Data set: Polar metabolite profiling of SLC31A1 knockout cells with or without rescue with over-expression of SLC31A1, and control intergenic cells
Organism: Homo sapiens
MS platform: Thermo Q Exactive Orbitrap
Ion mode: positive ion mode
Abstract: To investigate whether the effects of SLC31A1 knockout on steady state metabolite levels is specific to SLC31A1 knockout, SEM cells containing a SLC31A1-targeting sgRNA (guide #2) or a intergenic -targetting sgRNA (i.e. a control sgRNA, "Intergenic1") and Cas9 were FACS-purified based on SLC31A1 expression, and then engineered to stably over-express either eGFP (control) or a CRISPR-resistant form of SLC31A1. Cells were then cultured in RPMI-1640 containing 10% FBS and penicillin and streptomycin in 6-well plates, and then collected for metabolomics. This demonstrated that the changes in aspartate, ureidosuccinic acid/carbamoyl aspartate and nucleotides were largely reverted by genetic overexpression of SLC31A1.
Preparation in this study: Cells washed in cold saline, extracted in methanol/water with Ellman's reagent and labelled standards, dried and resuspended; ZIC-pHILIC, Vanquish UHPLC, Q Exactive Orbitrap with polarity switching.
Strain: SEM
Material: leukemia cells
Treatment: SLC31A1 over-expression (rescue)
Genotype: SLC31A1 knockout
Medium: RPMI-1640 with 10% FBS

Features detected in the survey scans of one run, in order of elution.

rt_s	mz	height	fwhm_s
120	217.107	9.2e5	11
120	487.099	8.2e5	10
120	404.147	6.6e5	10
121	520.333	3.0e6	10
121	307.161	2.4e6	10
121	313.125	2.3e6	14
121	130.086	2.2e6	19
121	256.126	2.1e6	8
121	352.132	2.1e6	6
121	373.062	1.8e6	10
121	123.080	1.7e6	14
121	210.149	1.6e6	14
121	155.081	1.6e6	11
121	345.152	1.2e6	10
121	273.119	1.1e6	8
121	286.201	1.0e6	13
121	436.252	9.0e5	8
121	254.088	7.4e5	6
121	547.257	7.4e5	13
121	216.196	7.1e5	10
121	220.133	6.7e5	8
123	115.087	2.9e6	13
123	163.098	2.7e6	8
123	250.063	2.6e6	10
123	149.082	2.5e6	8
123	155.093	2.5e6	10
123	126.102	2.5e6	16
123	202.109	2.5e6	16
123	139.098	2.4e6	13
123	129.066	2.3e6	14
123	175.098	2.3e6	16
123	165.113	2.0e6	13
123	181.108	1.8e6	11
123	141.102	1.8e6	10
123	158.092	1.5e6	17
123	123.066	1.5e6	16
123	138.102	1.4e6	17
123	288.217	1.4e6	17
123	517.249	1.4e6	14
123	153.113	1.4e6	27
123	148.087	1.4e6	13
123	381.209	1.2e6	8
123	465.241	1.2e6	11
123	228.134	1.2e6	10
123	183.088	1.1e6	11
123	603.282	1.1e6	11
123	243.145	1.0e6	14
125	433.215	2.8e6	14
125	140.107	2.7e6	10
125	274.189	2.3e6	10
125	237.169	2.3e6	8
125	264.217	2.2e6	10
125	385.157	1.5e6	16
125	401.175	1.5e6	10
125	343.295	1.5e6	13
125	403.191	1.3e6	8
125	379.194	1.2e6	10
125	473.083	1.2e6	13
125	128.118	1.1e6	8
125	499.224	1.1e6	6
125	223.118	9.6e5	10
126	367.147	2.9e6	14
126	322.208	2.5e6	6
126	283.115	2.5e6	19
126	358.183	2.2e6	11
126	485.223	2.2e6	16
126	299.132	2.1e6	8
126	158.081	2.0e6	8
126	485.207	1.6e6	10
126	453.195	1.6e6	14
126	347.167	1.6e6	13
126	328.159	1.4e6	8
126	158.117	1.3e6	16
126	802.595	1.2e6	13
126	257.135	1.1e6	8
126	510.300	1.0e6	6
126	776.581	9.8e5	11
126	117.091	9.5e5	6
128	170.056	2.9e6	10
128	441.196	2.8e6	10
128	559.256	2.8e6	11
128	115.050	2.7e6	11
128	126.055	2.6e6	8
128	242.125	2.2e6	17
128	439.179	2.1e6	10
128	265.150	2.1e6	8
128	236.047	2.1e6	8
128	337.136	2.0e6	14
128	188.103	1.9e6	17
128	643.288	1.7e6	8
128	571.256	1.6e6	11
128	74.060	1.6e6	16
128	327.201	1.6e6	6
128	503.232	1.4e6	13
128	140.045	1.3e6	13
128	475.225	1.1e6	17
128	326.157	1.0e6	13
128	589.281	9.7e5	11
128	412.192	9.4e5	6
128	321.246	9.2e5	6
128	181.170	9.1e5	13
128	266.222	8.9e5	8
129	224.078	3.0e6	10
129	198.098	2.9e6	10
129	387.173	2.8e6	10
129	473.222	2.8e6	11
129	156.077	2.7e6	19
129	337.183	2.4e6	6
129	421.215	2.3e6	10
129	155.118	2.1e6	8
129	427.096	2.1e6	8
129	71.060	2.0e6	10
129	505.248	2.0e6	13
129	212.164	1.9e6	10
129	294.054	1.7e6	13
129	262.151	1.7e6	14
129	230.125	1.5e6	10
129	146.092	1.5e6	13
129	287.233	1.4e6	6
129	409.169	1.4e6	8
129	230.175	1.4e6	11
129	296.110	1.4e6	8
129	516.009	1.3e6	8
129	270.131	1.3e6	8
129	144.077	1.3e6	11
129	282.131	1.3e6	13
129	557.237	1.3e6	8
129	631.289	1.2e6	8
129	387.139	1.2e6	6
129	198.149	1.1e6	6
129	430.216	9.9e5	14
129	419.200	9.7e5	10
129	161.092	9.7e5	11
129	314.157	9.1e5	10
129	312.141	7.1e5	8
129	484.224	6.9e5	6
129	326.121	6.2e5	10
129	202.216	5.5e5	45
131	357.149	2.9e6	13
131	431.199	2.9e6	18
131	527.230	2.8e6	10
131	290.196	2.8e6	14
131	273.130	2.7e6	43
131	599.263	2.3e6	8
131	461.222	2.2e6	10
131	429.196	2.0e6	11
131	335.167	2.0e6	8
131	224.029	1.7e6	11
131	427.180	1.6e6	11
131	369.150	1.5e6	8
131	397.169	1.5e6	11
131	343.146	1.4e6	10
131	455.197	1.3e6	6
131	301.125	1.3e6	19
131	545.256	1.3e6	8
131	228.109	1.2e6	6
131	156.138	1.1e6	11
131	459.206	1.1e6	10
131	365.009	1.1e6	11
131	174.149	1.1e6	14
131	229.093	1.0e6	8
131	513.231	9.7e5	8
131	466.273	9.3e5	8
131	261.119	8.7e5	8
131	186.099	8.3e5	53
131	375.174	8.1e5	10
131	180.102	6.2e5	14
131	212.078	5.6e5	13
131	154.123	5.2e5	34
133	212.100	1.8e6	10
133	587.263	1.1e6	11
133	284.133	1.1e6	13
133	258.170	1.0e6	19
133	513.212	1.0e6	13
133	187.144	8.5e5	11
133	369.351	8.1e5	16
134	429.182	9.9e5	14
136	132.102	1.8e6	101
136	196.097	1.1e6	11
136	246.206	6.6e5	37
136	149.023	6.3e5	67
136	194.085	5.3e5	11
136	87.735	4.7e5	21
136	87.509	3.0e5	13
137	184.060	1.5e6	19
137	217.104	1.2e6	18
137	355.134	5.0e5	16
137	764.607	4.8e5	29
137	749.587	3.9e5	22
137	195.113	3.4e5	13
137	779.577	3.3e5	16
137	200.164	3.3e5	93
139	137.071	2.7e6	13
139	212.149	1.6e6	19
139	169.133	6.1e5	21
139	312.011	6.1e5	24
139	725.559	4.5e5	19
139	795.572	3.9e5	10
139	751.546	3.6e5	13
139	755.577	3.3e5	24
139	199.144	2.9e5	10
139	721.557	2.7e5	6
141	125.107	8.0e5	21
142	240.180	1.1e6	18
142	133.086	1.0e6	35
142	139.123	8.7e5	22
142	780.590	4.0e5	21
142	803.598	3.7e5	34
142	218.125	3.4e5	34
142	822.635	2.9e5	11
142	798.540	2.7e5	10
144	255.106	1.6e6	29
144	280.039	1.1e6	27
144	173.128	7.2e5	22
144	411.171	5.5e5	30
144	273.117	4.4e5	21
144	117.102	3.7e5	26
145	174.112	6.8e5	35
145	97.040	5.5e5	21
145	151.073	3.9e5	18
145	278.182	3.7e5	21
145	495.204	3.3e5	16
145	193.133	3.2e5	100
147	149.092	5.5e5	13
149	171.074	1.1e6	13
149	183.076	3.5e5	16
149	271.080	3.2e5	14
149	154.050	2.1e5	14
150	167.081	2.0e6	16
150	102.066	1.2e6	27
150	124.076	9.7e5	13
150	172.097	7.1e5	19
150	172.072	5.3e5	8
150	227.175	3.5e5	13
150	168.065	2.5e5	8
152	128.118	1.2e6	8
152	103.050	4.8e5	22
152	198.053	4.7e5	10
153	181.026	1.8e6	13
153	259.080	1.7e6	24
153	483.204	1.1e6	42
153	222.052	4.6e5	13
153	257.064	3.6e5	21
153	518.494	3.2e5	40
153	775.568	2.9e5	13
153	332.331	2.8e5	19
153	244.103	2.3e5	14
155	345.163	1.7e6	56
155	266.182	4.7e5	21
155	522.521	2.7e5	14
155	279.177	2.5e5	11
157	219.109	2.2e6	22
157	138.091	1.1e6	16
157	343.113	1.0e6	30
157	126.074	4.6e5	13
157	175.087	4.5e5	11
157	210.013	4.5e5	26
157	128.045	3.9e5	21
157	115.069	3.3e5	16
157	205.093	2.6e5	18
158	89.060	1.7e6	22
158	350.215	1.0e6	30
158	145.072	7.5e5	51
158	555.236	7.3e5	45
158	110.060	5.7e5	19
158	143.093	5.4e5	37
158	242.108	4.2e5	27
158	331.113	4.1e5	34
158	304.300	2.5e5	18
158	230.108	2.1e5	22
160	127.050	2.3e6	14
160	397.156	1.6e6	40
160	175.083	8.0e5	27
160	116.016	7.1e5	13
160	523.210	6.4e5	51
160	630.619	6.4e5	53
160	776.581	6.2e5	37
160	804.611	5.9e5	43
160	113.034	5.4e5	13
160	202.144	4.9e5	22
160	196.154	3.3e5	10
160	536.504	3.0e5	32
160	375.173	2.8e5	26
160	258.131	2.4e5	26
161	95.060	1.4e6	18
161	173.078	9.4e5	19
161	112.112	3.7e5	59
161	112.057	2.7e5	19
161	632.633	2.4e5	22
165	220.119	2.2e6	11
165	148.087	2.1e6	11
165	208.016	1.2e6	29
165	259.130	1.1e6	13
165	211.119	9.7e5	16
165	157.170	9.5e5	48
165	219.124	8.8e5	11
165	206.139	7.3e5	19
165	183.088	6.4e5	24
165	256.130	5.9e5	18
165	168.138	5.8e5	89
165	142.061	5.2e5	19
165	253.191	4.2e5	26
165	159.113	3.3e5	11
165	165.048	3.3e5	10
166	115.050	1.9e6	24
166	261.130	1.6e6	34
166	158.056	1.0e6	19
166	185.128	5.9e5	22
166	325.123	4.6e5	29
166	115.032	4.2e5	11
166	284.934	4.1e5	48
166	212.078	2.9e5	34
166	398.159	2.9e5	34
166	197.092	2.7e5	24
166	244.263	2.5e5	37
166	225.160	2.4e5	16
168	200.078	4.9e5	35
168	140.034	4.6e5	18
168	155.054	3.3e5	19
168	459.204	2.6e5	43
168	279.159	2.0e5	14
169	155.093	2.6e6	18
169	175.098	2.5e6	11
169	164.093	2.4e6	18
169	178.109	2.3e6	11
169	181.108	2.2e6	6
169	150.103	2.1e6	11
169	169.108	2.1e6	11
169	170.092	2.0e6	6
169	156.077	1.9e6	6
169	206.104	1.8e6	6
169	217.119	1.8e6	11
169	168.113	1.8e6	11
169	205.108	1.7e6	11
169	131.081	1.7e6	19
169	232.119	1.7e6	11
169	194.104	1.7e6	11
169	208.119	1.6e6	8
169	165.077	1.6e6	6
169	161.082	1.5e6	11
169	189.113	1.3e6	13
169	216.124	1.3e6	11
169	141.077	1.3e6	19
169	87.055	1.3e6	19
169	209.103	1.3e6	18
169	197.103	1.3e6	18
169	218.104	1.2e6	11
169	145.097	1.2e6	6
169	234.135	1.1e6	18
169	187.098	1.0e6	19
169	184.108	1.0e6	18
169	116.082	9.8e5	14
169	195.088	9.5e5	18
169	159.088	8.9e5	22
169	169.097	8.8e5	43
169	129.102	8.0e5	19
169	151.087	6.6e5	11
169	121.076	5.2e5	26
169	130.061	4.3e5	27
169	74.079	4.1e5	26
169	82.065	2.5e5	11
171	229.104	3.1e6	35
171	298.097	2.4e6	22
171	169.061	7.8e5	16
171	415.145	3.7e5	42
171	205.097	3.4e5	10
171	534.489	3.1e5	32
171	415.180	3.0e5	16
171	192.077	2.9e5	21
171	198.112	2.1e5	16
173	96.044	2.6e6	11
173	313.137	2.4e6	38
173	471.204	1.5e6	58
173	293.157	1.2e6	32
173	291.141	9.6e5	35
173	284.197	4.8e5	59
173	469.188	4.6e5	42
173	89.107	4.1e5	89
173	316.143	3.7e5	35
173	395.140	3.7e5	24
173	115.095	3.7e5	24
173	568.992	3.2e5	18
173	136.100	3.0e5	10
173	243.119	2.8e5	22
173	745.594	2.4e5	13
173	663.455	1.9e5	11
174	157.061	2.7e6	18
174	431.037	2.2e6	24
174	251.204	2.2e6	26
174	268.960	1.8e6	50
174	186.149	1.2e6	27
174	324.084	1.1e6	50
174	72.081	5.1e5	108
174	143.045	3.5e5	8
174	142.050	2.9e5	8
174	138.074	2.9e5	16
174	336.326	2.8e5	92
174	422.247	2.7e5	21
174	314.127	2.7e5	14
176	217.093	4.9e5	19
